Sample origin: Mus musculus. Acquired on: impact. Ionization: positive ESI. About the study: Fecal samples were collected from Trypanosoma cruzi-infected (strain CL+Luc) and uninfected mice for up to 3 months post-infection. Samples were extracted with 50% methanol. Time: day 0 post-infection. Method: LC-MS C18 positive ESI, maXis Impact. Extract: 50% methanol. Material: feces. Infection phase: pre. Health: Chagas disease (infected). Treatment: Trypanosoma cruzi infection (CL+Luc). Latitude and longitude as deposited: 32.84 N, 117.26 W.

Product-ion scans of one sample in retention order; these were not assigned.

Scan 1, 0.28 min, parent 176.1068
68.0559[5]
70.0715[100]
71.0741[7]
84.9620[5]
85.0324[5]
86.0654[6]
98.0658[11]
98.9792[4]
113.0753[51]
116.0753[10]
130.1011[15]
131.0247[5]
133.0381[5]
145.0224[5]
159.0806[7]

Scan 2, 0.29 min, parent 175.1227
70.0717[100]
84.0854[6]
84.9664[24]
86.9716[4]
98.0665[4]
98.9825[11]
100.9966[4]
101.0124[8]
102.9785[6]
105.0099[6]
113.0151[7]
113.0755[8]
114.0613[5]
116.0226[6]
116.0747[14]
118.0391[4]
119.0231[9]
127.0129[5]
130.1018[27]
131.0051[9]
131.0241[16]
137.0325[4]

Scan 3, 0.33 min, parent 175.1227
70.0714[100]
82.9845[4]
84.0859[8]
84.9655[97]
85.0324[5]
86.9977[10]
88.9567[6]
92.9549[7]
98.9806[17]
100.0267[5]
101.0131[7]
102.9759[15]
105.0073[12]
113.0128[6]
113.0756[15]
114.0170[7]
116.0732[5]
116.9911[9]
119.0050[6]
119.0242[4]
120.0221[5]
120.9861[7]
123.0163[8]
128.0267[7]
128.9909[7]
130.1017[13]
131.0042[12]
131.0237[28]
149.0172[11]
149.0344[14]
150.0356[6]
153.0129[5]
158.0951[4]
159.0821[6]

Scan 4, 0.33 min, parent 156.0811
81.0507[14]
82.0583[24]
83.0655[53]
84.9666[9]
86.9966[17]
88.9942[4]
93.0502[44]
95.0655[13]
98.9807[7]
105.0090[31]
110.0132[4]
110.0761[100]
111.0575[6]
113.0110[4]
119.0222[4]
123.0186[12]
130.0214[4]
131.0256[10]
149.0344[6]

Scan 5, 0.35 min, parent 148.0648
61.0179[6]
68.9883[5]
74.0314[3]
82.0219[2]
84.0502[85]
84.0862[100]
84.9667[3]
85.0357[2]
85.0899[5]
86.0976[2]
86.9979[21]
96.9932[5]
100.0279[3]
102.0592[4]
105.0089[15]
110.0136[4]
118.0427[2]
123.0177[5]
128.0233[4]
130.0879[2]
146.0354[3]

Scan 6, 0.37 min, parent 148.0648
61.0186[3]
67.0619[2]
68.9882[5]
70.0723[2]
74.0294[3]
84.0505[92]
84.0866[100]
85.0548[3]
85.0885[4]
86.9975[13]
96.9926[6]
100.0308[4]
102.0605[11]
105.0084[16]
110.0155[2]
118.0388[4]
119.0232[2]
123.0178[7]
128.0219[4]
133.0380[3]

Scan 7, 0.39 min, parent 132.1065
69.0761[14]
70.0732[7]
84.0868[10]
84.9671[6]
86.1026[100]
87.1029[8]
110.9796[6]
113.0146[4]

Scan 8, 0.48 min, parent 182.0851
65.0450[1]
77.0444[3]
91.0598[100]
92.0631[4]
93.0626[1]
94.0465[1]
95.0547[38]
96.0581[1]
97.9738[3]
103.0583[3]
105.0496[11]
107.0542[19]
108.0862[1]
109.0690[4]
113.9687[1]
117.0619[2]
118.0699[7]
119.0539[53]
120.0574[4]
120.9850[1]
121.0689[2]
123.0488[40]
124.0533[2]
131.0227[2]
136.0804[65]
136.9805[1]
137.0848[3]
138.9961[1]
147.0489[6]
148.0492[1]
154.9903[1]
165.0596[2]
173.0004[1]

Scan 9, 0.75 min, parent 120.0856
77.0447[33]
78.0475[4]
91.0594[37]
92.0631[4]
95.0553[30]
102.0508[5]
103.0593[100]
104.0620[15]
105.0493[72]
106.0544[6]
118.0706[7]
120.0855[18]

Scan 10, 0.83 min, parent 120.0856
65.0461[2]
77.0445[29]
80.0550[3]
91.0598[33]
92.0581[2]
95.0546[26]
102.0507[5]
103.0596[100]
104.0632[12]
105.0494[59]
106.0529[3]
117.0605[3]
118.0707[9]
120.0846[19]

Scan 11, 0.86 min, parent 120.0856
77.0447[29]
78.0482[3]
91.0602[34]
92.0659[2]
95.0550[19]
102.0510[5]
103.0593[100]
104.0625[13]
105.0496[52]
106.0510[7]
117.0633[3]
118.0688[8]
120.0841[16]

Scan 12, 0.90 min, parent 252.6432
84.0866[10]
86.1013[15]
102.0609[5]
110.0751[4]
119.0408[4]
120.0858[9]
130.0916[6]
136.0460[4]
137.0506[73]
138.0535[8]
142.1288[4]
165.0618[6]
176.0434[8]
178.0530[5]
183.9137[6]
194.9493[4]
198.9335[22]
216.9441[25]
218.9485[5]
222.0483[4]
226.0428[6]
234.9548[100]
235.9554[14]
236.9519[4]

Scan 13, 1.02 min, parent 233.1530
74.0667[38]
86.1028[25]
129.1104[24]
138.9643[23]
168.9305[32]
169.9359[27]
174.9876[27]
198.9348[47]
216.9452[100]

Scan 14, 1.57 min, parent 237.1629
72.0879[8]
105.0477[5]
107.0540[79]
121.0700[10]
167.9209[7]
168.9308[6]
168.9773[5]
183.9180[11]
185.9370[5]
198.9354[15]
201.9238[6]
203.9398[7]
213.9300[5]
216.9459[24]
218.9418[4]
219.9414[6]
220.1374[15]
234.9553[100]

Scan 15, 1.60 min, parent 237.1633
72.0870[6]
84.0857[4]
107.0542[100]
108.0584[4]
110.0764[4]
121.0672[4]
149.0639[7]
167.9200[4]
168.9307[5]
169.9363[7]
174.9857[5]
178.9234[3]
181.9229[4]
183.9155[5]
185.9334[6]
198.9320[14]
203.9433[11]
213.9277[4]
216.9431[13]
217.9438[3]
218.9438[5]
220.1353[15]
234.9548[82]

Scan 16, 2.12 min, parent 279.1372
84.9663[5]
91.0580[11]
107.0559[6]
116.0769[14]
119.0531[19]
120.0853[5]
136.0802[100]
137.0839[5]
146.0656[5]
169.9379[7]
170.9682[4]
203.9414[7]
213.9285[6]
217.9446[10]
234.9574[10]
235.9539[12]
236.9524[11]
253.9660[6]
254.9637[5]
263.9031[9]

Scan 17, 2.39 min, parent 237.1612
70.0701[8]
72.0870[10]
84.0866[23]
86.1012[10]
110.0775[7]
129.1061[5]
130.0947[10]
141.1073[16]
149.0157[6]
168.9300[5]
169.9356[8]
175.1235[7]
183.9153[12]
184.9736[7]
193.9499[8]
198.9346[13]
201.9280[8]
203.9425[13]
204.9502[8]
213.9234[8]
216.9439[21]
234.9545[100]

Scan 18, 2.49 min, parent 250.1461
70.0717[4]
95.0644[4]
107.0528[6]
110.0751[6]
122.0382[5]
130.0895[4]
136.0821[6]
137.0638[100]
138.0668[6]
144.0840[9]
158.0998[5]
168.0868[7]
172.0769[6]
175.1246[5]
179.0763[11]
200.9509[4]
216.9375[5]
232.0969[4]
234.9565[23]

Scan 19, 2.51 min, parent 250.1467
84.0866[7]
86.1029[7]
107.0554[5]
110.0766[14]
110.1009[4]
122.0418[11]
130.0707[5]
137.0638[100]
138.0657[5]
143.0767[5]
144.0845[16]
147.0498[8]
151.0609[5]
158.0987[13]
168.0829[10]
169.0912[5]
170.0957[4]
172.0798[6]
179.0742[6]
196.0772[6]
201.9491[5]
216.9490[6]
234.9554[22]

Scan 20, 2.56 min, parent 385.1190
86.1028[4]
96.0484[8]
98.0662[11]
112.0553[100]
120.0500[7]
122.0295[8]
134.0321[5]
144.0694[22]
147.0595[54]
148.0611[6]
152.0501[4]
158.0970[5]
166.1018[5]
190.0652[98]
191.0694[6]
215.0456[5]
224.0521[10]
242.0624[6]
255.0828[5]

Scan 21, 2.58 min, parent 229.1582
70.0724[22]
72.0874[10]
86.1026[45]
110.0758[6]
116.0753[100]
123.0483[10]
170.0618[6]
174.9895[5]
175.9874[5]

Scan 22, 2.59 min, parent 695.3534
84.0505[7]
96.0492[5]
97.0337[6]
98.0647[8]
126.0600[54]
138.0601[100]
139.0630[7]
144.0706[22]
161.0967[9]
168.0705[34]
183.0789[5]
186.0810[35]
187.0824[8]
195.1156[5]
204.0890[15]
272.1317[5]
288.1559[5]
301.1449[20]
302.1449[7]
329.1407[13]
347.2072[6]
442.2515[7]
469.2427[8]
513.2822[6]
514.2703[6]
522.2755[7]
585.2989[11]
593.8199[8]
594.3149[11]
602.3174[4]
677.8352[5]
678.3477[5]
686.3517[11]
686.8541[13]
687.3514[10]

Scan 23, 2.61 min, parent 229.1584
70.0710[33]
72.0867[12]
84.0525[5]
84.0849[6]
86.1028[42]
87.1051[6]
91.0601[5]
105.0504[6]
110.0736[7]
116.0755[100]
117.0775[5]
118.9481[6]
130.0895[5]
149.0646[9]
158.9756[5]

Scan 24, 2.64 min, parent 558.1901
70.0704[8]
84.0491[11]
125.0749[16]
126.0592[65]
127.0615[8]
138.0584[43]
144.0695[12]
168.0704[12]
186.0803[16]
187.1115[12]
204.0898[13]
216.0982[14]
244.0965[17]
332.1143[8]
335.1132[9]
363.1301[8]
385.1386[8]
395.1349[14]
406.1314[11]
423.1515[11]
445.1602[38]
445.6620[16]
448.1413[23]
463.1152[10]
484.6641[12]
485.1654[10]
489.1582[9]
498.1751[20]
498.6605[12]
499.1638[10]
507.6624[33]
508.1689[12]
527.1860[8]
527.6837[12]
536.1755[14]
558.1917[100]

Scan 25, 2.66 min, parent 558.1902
70.0710[11]
84.0508[17]
125.0734[8]
126.0597[63]
127.0633[8]
138.0595[34]
144.0710[19]
168.0690[11]
186.0800[10]
204.0909[13]
227.1066[7]
282.0943[6]
291.0798[6]
304.1082[9]
313.1002[8]
318.1058[9]
335.1111[11]
354.1397[9]
395.1350[9]
414.1615[8]
417.1403[6]
423.6521[6]
445.1612[30]
445.6648[14]
448.1466[10]
463.1128[7]
484.6654[9]
498.1689[20]
498.6762[13]
499.1681[6]
507.6666[19]
508.1648[15]
508.6709[6]
527.6873[8]
549.1819[8]
558.1901[100]

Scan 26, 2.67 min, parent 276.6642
70.0715[8]
74.0676[7]
84.0494[5]
84.0843[6]
86.1016[17]
91.0600[7]
107.0563[7]
109.0805[5]
110.0776[7]
119.0536[12]
130.0640[5]
130.0965[9]
136.0793[66]
137.0839[6]
142.1285[6]
156.0849[12]
158.0936[7]
159.0946[5]
169.0777[8]
174.0945[7]
175.1222[24]
184.0798[6]
193.1006[6]
193.1381[6]
198.9341[22]
201.9251[5]
216.9442[23]
224.0534[6]
230.0574[6]
234.9556[100]
235.9533[24]
236.9534[12]
237.1273[18]
238.1813[10]
252.9660[36]
256.1894[10]

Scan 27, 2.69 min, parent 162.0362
77.0462[2]
79.0479[2]
89.0442[36]
90.0481[2]
92.0565[3]
95.0543[4]
99.0274[2]
105.0503[6]
106.0706[8]
107.0536[14]
115.0480[3]
116.0284[2]
116.0543[100]
117.0609[10]
118.0476[3]
119.0241[7]
128.0310[8]
129.0523[3]
133.0573[10]
134.0641[37]
135.0666[4]
142.0235[3]
144.0495[71]
145.0548[20]
146.0634[8]
148.0101[5]
148.0434[3]
160.0450[2]

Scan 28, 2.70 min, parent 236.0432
84.0852[2]
91.0600[3]
110.0754[8]
116.0548[8]
117.0583[2]
119.0544[2]
120.0861[6]
133.0581[7]
134.0645[9]
135.0679[2]
144.0477[15]
145.0499[3]
146.0643[4]
147.0485[2]
148.0425[3]
161.0500[7]
162.0594[100]
163.0621[8]
172.0131[2]
174.0248[4]
176.0710[2]
178.0517[3]
183.0251[2]
184.0081[2]
190.0198[2]
192.0384[6]
200.0062[3]
202.0217[7]
208.0316[5]
208.0616[3]
210.0473[9]
217.9939[2]
218.0174[5]
220.0330[9]
221.0137[2]
228.0565[7]

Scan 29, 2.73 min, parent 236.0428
116.0547[9]
117.0582[3]
120.0853[3]
134.0638[18]
136.0782[4]
144.0498[20]
145.0532[4]
146.0630[3]
148.0450[6]
161.0511[5]
162.0594[100]
163.0602[9]
164.0759[2]
174.0273[6]
178.0547[4]
184.0104[2]
190.0232[2]
190.0524[4]
192.0389[5]
200.0086[3]
202.0213[7]
205.9926[2]
208.0274[4]
208.0665[3]
210.0468[14]
211.0541[2]
217.9941[2]
218.0152[3]
220.0326[13]
221.0361[3]
221.9905[2]
224.0146[2]
226.0197[3]
226.0417[2]
228.0589[7]
233.9880[2]

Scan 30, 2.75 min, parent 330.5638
116.0543[1]
134.0648[4]
144.0492[4]
148.0427[1]
162.0591[100]
163.0623[9]
174.0271[2]
184.0100[1]
190.0534[6]
192.0373[5]
200.0046[1]
202.0211[8]
208.0640[4]
210.0474[8]
218.0149[2]
220.0313[10]
228.0574[5]
236.0288[3]
238.0420[14]
239.0452[2]
246.0105[7]
254.0361[6]
256.0521[12]
264.0209[18]
265.0228[2]
282.0313[38]
283.0343[3]
300.0411[5]

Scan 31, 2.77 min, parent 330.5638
116.0538[1]
134.0648[3]
144.0494[5]
148.0439[2]
162.0593[100]
163.0628[9]
174.0267[3]
184.0118[1]
190.0539[5]
192.0371[4]
200.0051[1]
202.0213[7]
208.0644[3]
210.0477[8]
218.0170[2]
220.0316[8]
221.0344[1]
228.0578[6]
236.0273[4]
238.0418[13]
239.0457[1]
246.0112[6]
254.0362[6]
256.0520[11]
257.0557[1]
264.0215[16]
265.0247[1]
282.0316[34]
283.0341[4]
300.0410[4]

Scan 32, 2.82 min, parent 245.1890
69.0763[5]
84.0859[7]
85.0342[12]
86.1022[50]
87.1070[3]
91.0612[3]
104.0554[3]
116.0535[9]
120.0861[9]
121.0312[3]
123.1210[8]
130.0905[5]
132.0495[3]
134.0645[8]
144.0488[17]
155.1229[4]
162.0593[100]
163.0626[9]
174.0246[6]
175.1244[3]
184.0112[4]
188.0375[6]
190.0218[5]
192.0359[14]
194.0763[4]
200.0064[6]
202.0207[8]
208.0315[7]
209.1005[3]
210.0478[27]
218.0161[6]
220.0325[17]
228.0578[13]
230.0855[3]
236.0261[7]
238.0423[17]

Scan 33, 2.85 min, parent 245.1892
70.0719[7]
72.0870[6]
81.0753[5]
84.0863[15]
85.0336[12]
86.1018[57]
91.0624[6]
102.0968[17]
110.0744[5]
116.0558[8]
120.0862[11]
123.1205[12]
129.1060[5]
130.0886[6]
134.0649[9]
144.0490[14]
146.0639[4]
155.1233[11]
162.0592[100]
174.0234[6]
188.0410[5]
190.0228[8]
192.0356[13]
193.0432[5]
194.0766[7]
200.0079[4]
202.0201[10]
208.0301[5]
209.0967[10]
210.0472[20]
218.0149[5]
220.0305[21]
228.0574[15]
230.0851[4]
236.0250[13]
238.0439[22]

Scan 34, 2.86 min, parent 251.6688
84.0498[5]
84.0835[10]
86.1020[43]
91.0611[7]
102.0604[11]
110.0771[16]
120.0856[5]
122.0397[5]
129.1064[7]
130.0686[7]
130.0887[8]
134.0628[5]
136.0887[5]
137.0639[100]
138.0663[6]
144.0504[4]
147.1182[6]
162.0592[22]
164.1166[4]
175.1186[5]
179.0772[8]
190.1242[5]
191.1273[5]
192.0379[5]
198.9326[4]
202.0219[7]
216.9457[8]
234.9568[22]
238.0467[5]
242.0346[4]

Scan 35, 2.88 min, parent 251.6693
70.0713[5]
84.0490[4]
84.0861[11]
86.1028[19]
94.0462[3]
110.0774[6]
122.0409[10]
129.1046[5]
130.0909[11]
136.0807[3]
137.0639[100]
138.0668[10]
146.0630[5]
147.1186[5]
159.0979[4]
162.0592[5]
164.0596[4]
174.9906[3]
175.1225[4]
179.0729[3]
192.0366[5]
210.0451[3]
216.9449[5]
220.0307[3]
226.0495[3]
234.9547[23]
249.1603[9]

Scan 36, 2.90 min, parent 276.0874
84.0873[7]
116.0789[7]
120.0859[16]
132.0863[7]
136.0815[15]
158.0664[6]
162.0595[16]
169.9362[6]
190.0525[6]
198.9337[27]
208.0577[9]
216.9440[25]
234.0350[5]
234.9542[100]
235.9566[13]
236.9528[9]
252.0504[6]
252.9652[31]
254.9636[6]

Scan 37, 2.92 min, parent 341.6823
70.0718[11]
84.0859[5]
86.1015[31]
102.0585[6]
106.0462[5]
110.0757[100]
122.0731[4]
129.1083[5]
136.0798[8]
137.0611[7]
147.0606[6]
155.0945[5]
156.0831[10]
162.0588[36]
163.0578[5]
167.0735[13]
176.0612[8]
176.0851[7]
177.0610[5]
190.0615[8]
195.0437[4]
200.1409[4]
207.0901[6]
221.1051[7]
235.0893[5]
249.0989[8]
252.1083[11]
253.1134[5]
261.0992[5]
263.0783[6]
267.1157[9]
278.1313[5]
295.0979[5]
296.1334[5]
306.1231[14]
324.1319[19]

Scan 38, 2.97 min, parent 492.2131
84.0497[9]
86.1024[45]
101.0765[5]
110.0783[14]
116.0757[8]
120.0846[5]
126.0599[7]
139.0538[7]
141.0710[5]
143.0497[13]
150.0622[14]
156.1063[5]
157.0667[13]
159.0954[5]
167.0528[7]
184.0752[37]
185.0604[16]
201.1256[23]
202.0859[73]
202.1305[5]
203.0908[6]
208.1004[5]
209.0969[6]
213.0533[9]
213.0901[6]
215.1410[5]
229.1233[8]
230.0809[100]
231.0844[16]
238.1231[8]
263.1508[8]
281.1233[8]
284.1281[6]
343.1646[17]
344.1633[5]
388.1499[6]

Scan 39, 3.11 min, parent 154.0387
101.0451[5]
102.0511[5]
104.0549[10]
105.0508[9]
117.0628[9]
128.0546[79]
129.0618[100]
130.0693[32]
131.0736[4]
132.0494[50]
133.0555[17]
144.0470[7]
146.0642[51]

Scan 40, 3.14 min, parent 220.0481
91.0594[7]
104.0544[6]
107.0555[8]
118.0711[7]
120.0848[9]
121.0721[6]
128.0551[35]
130.0706[12]
132.0493[16]
146.0647[100]
147.0481[5]
147.0665[15]
150.0578[6]
156.0604[19]
160.0253[7]
174.0236[11]
183.0279[11]
184.0083[10]
184.0556[7]
192.0383[8]
199.0688[6]
202.0048[16]
202.0223[21]
203.0287[7]
210.0386[7]
